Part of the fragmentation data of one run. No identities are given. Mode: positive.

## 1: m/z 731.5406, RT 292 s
# m/z  INTENSITY
198.9570  14.7
200.9538  4.5
216.9262  5.9
226.9509  52.0
232.9025  5.2
242.9243  8.6
242.9503  4.1
256.9667  4.8
261.1418  5.0
262.9259  3.6
267.9275  5.0
284.9542  6.2
308.9225  5.6
324.8931  5.7
346.9486  3.9
362.9232  5.1
430.9120  8.3
486.8636  5.2
518.8581  4.7
518.8972  4.9
524.7818  4.9
624.8517  4.1
686.8660  3.9
713.5412  28.4
714.5488  15.2
715.5565  7.0
729.5315  5.2
731.5486  100.0

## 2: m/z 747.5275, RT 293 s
# m/z  INTENSITY
200.9470  15.0
216.9134  12.0
216.9311  12.0
218.9243  11.2
226.9508  100.0
227.9567  13.9
256.9612  19.0
270.9732  10.7
272.9423  11.2
294.9296  12.8
304.9759  10.7
330.9068  9.1
336.9325  9.1
344.9681  10.7
346.9510  11.5
356.9088  10.7
423.0124  10.2
431.9105  13.9
458.8555  11.8
469.8763  11.0
479.2379  12.3
503.7595  8.8
527.8914  12.6
540.8850  11.2
547.9603  13.4
568.7745  13.1
685.9648  9.1
717.5860  9.4

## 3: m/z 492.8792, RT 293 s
# m/z  INTENSITY
197.1278  13.4
200.9549  18.4
205.1252  14.7
218.1176  15.7
220.9376  33.6
220.9756  20.7
226.9511  25.8
244.9520  16.1
245.1074  13.4
270.3083  12.9
272.9473  13.4
283.1706  22.1
285.9513  14.7
288.9239  100.0
288.9623  18.9
305.0266  14.7
306.8340  15.7
311.0151  12.9
320.8949  13.4
347.9268  16.1
356.9261  13.8
358.9078  24.0
368.8849  13.8
382.8174  19.8
419.3519  36.4
441.8701  20.7
442.9290  13.8
454.9264  15.2

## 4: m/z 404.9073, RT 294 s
# m/z  INTENSITY
195.1278  24.9
200.9518  100.0
203.1022  13.0
220.9619  13.5
221.2305  15.1
226.0631  13.0
226.9501  13.0
246.9058  18.9
249.8829  14.6
259.1013  16.2
267.9302  15.1
277.8783  14.6
279.2708  20.0
280.1105  14.1
283.0337  14.6
288.0961  14.1
290.8595  14.6
305.0347  19.5
322.9163  14.1
322.9603  14.6
328.9910  16.8
329.1714  13.5
338.2457  15.1
339.1697  15.7
348.0027  13.5
361.2832  14.6
379.0413  16.2
392.9111  14.1

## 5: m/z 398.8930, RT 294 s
# m/z  INTENSITY
200.9482  18.2
204.9170  18.2
204.9389  18.8
216.9503  15.3
218.8894  28.2
222.0988  15.9
225.0570  25.9
226.9432  15.3
231.1783  16.5
244.9109  16.5
262.9257  100.0
272.9018  26.5
295.2305  17.7
303.9292  24.1
305.8855  15.3
323.9129  17.7
327.2163  18.8
328.9348  16.5
330.9152  14.7
340.0302  18.2
340.3690  17.1
343.0232  18.2
367.3019  17.1
369.2348  15.9
383.2732  15.3
391.8256  14.7
396.2743  18.8
397.1158  16.5

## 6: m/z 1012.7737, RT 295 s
# m/z  INTENSITY
200.9677  4.1
226.9519  51.7
242.9276  9.6
263.2401  3.9
300.9253  4.7
340.2482  6.1
340.2638  14.8
340.3633  4.1
356.0359  4.1
358.1419  4.6
373.8408  3.9
430.9266  4.0
493.0559  4.0
546.8278  3.7
575.4962  50.4
575.5402  6.9
575.5757  4.4
576.5034  20.1
578.8341  4.8
751.7444  3.8
760.7067  4.1
841.7357  3.7
889.7492  4.3
898.4202  6.7
963.2788  3.7
1009.7077  5.0
1010.7557  4.9
1012.7823  100.0

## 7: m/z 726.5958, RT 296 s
# m/z  INTENSITY
198.9524  9.6
208.9309  8.5
221.1339  7.1
226.9507  60.3
241.1491  7.3
242.9233  15.5
249.1654  18.5
260.9008  7.8
268.1821  8.4
269.1883  7.5
283.1960  7.1
322.8971  9.1
375.3047  100.0
376.3089  22.1
377.3226  9.6
393.3092  33.4
394.3197  31.3
398.8260  7.8
405.9316  8.5
411.3190  7.7
411.3532  10.7
430.8465  8.5
450.9160  8.7
458.8628  7.8
655.5462  20.1
673.5667  8.9
700.7236  7.7
708.5995  9.4

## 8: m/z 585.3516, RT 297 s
# m/z  INTENSITY
198.9500  25.9
212.9621  19.9
220.9341  53.7
226.9516  100.0
229.8559  17.9
276.9408  21.9
282.9616  26.4
288.9231  37.8
310.9274  23.9
313.0134  18.4
352.8967  20.4
362.9336  17.9
369.0009  26.4
371.2333  45.8
376.8937  19.4
378.8834  26.4
382.9276  36.8
383.9235  21.9
391.8923  21.9
421.0186  20.4
436.8974  25.4
440.9253  24.9
447.9335  17.4
498.8810  22.9
535.3797  17.9
538.8494  19.4
538.9827  35.8
585.3458  25.9

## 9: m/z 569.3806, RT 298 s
# m/z  INTENSITY
198.9634  8.5
200.9517  18.8
209.1526  6.9
220.9346  9.1
226.9495  60.6
227.0239  7.5
227.9544  9.5
242.9242  9.3
256.9669  11.5
267.1640  6.9
271.9528  10.5
281.8811  8.1
294.9044  7.7
294.9366  17.6
347.9082  9.9
362.9286  15.6
371.2253  35.2
385.9726  7.5
390.9426  9.5
422.8100  9.9
430.9178  11.1
447.9141  8.3
455.8394  14.6
482.8658  9.7
529.8895  8.1
551.3691  7.1
551.9659  7.5
569.3780  100.0

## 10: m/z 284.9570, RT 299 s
# m/z  INTENSITY
196.9816  47.2
203.1764  52.8
207.0525  49.1
219.1770  32.1
225.0561  56.6
226.0010  50.9
228.9377  52.8
233.7714  28.3
239.1951  13.2
241.1571  13.2
241.9065  17.0
242.0946  52.8
243.9632  47.2
245.0068  15.1
245.1287  100.0
245.1434  28.3
246.9659  47.2
254.1795  22.6
256.8590  20.7
256.9694  52.8
260.9601  18.9
263.2302  52.8
264.9766  54.7
269.1920  90.6
273.1598  41.5
282.1459  18.9
283.0981  39.6
283.2552  60.4

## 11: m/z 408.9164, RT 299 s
# m/z  INTENSITY
195.1239  100.0
196.1268  38.1
198.9604  15.6
201.9324  12.5
203.8862  12.5
204.9548  21.2
204.9762  12.5
205.0178  12.5
226.9512  16.5
246.9346  12.5
265.1735  14.7
270.9757  14.3
271.0311  15.6
272.9441  50.6
272.9726  12.5
273.9495  23.8
274.9464  13.0
286.9229  13.0
300.9127  14.3
303.0887  13.9
319.2735  13.4
321.9597  15.1
322.8874  14.7
340.9237  16.9
341.1319  14.3
361.0854  12.5
363.2440  13.0
407.2620  16.0

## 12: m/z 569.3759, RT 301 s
# m/z  INTENSITY
200.9503  11.7
225.0571  10.9
226.9524  71.3
226.9650  16.2
242.9409  9.6
255.9790  10.9
258.9582  17.0
288.9167  10.1
294.9313  19.9
302.9475  10.4
308.9174  23.4
327.0502  9.3
329.8473  12.0
362.9281  47.6
368.8893  18.1
368.8951  27.1
368.9006  16.2
371.2354  30.1
388.9174  10.9
390.9395  12.8
428.8889  9.6
431.8917  11.7
436.8512  16.8
457.2594  13.3
471.7939  10.9
489.7981  10.1
501.8666  12.2
569.3817  100.0
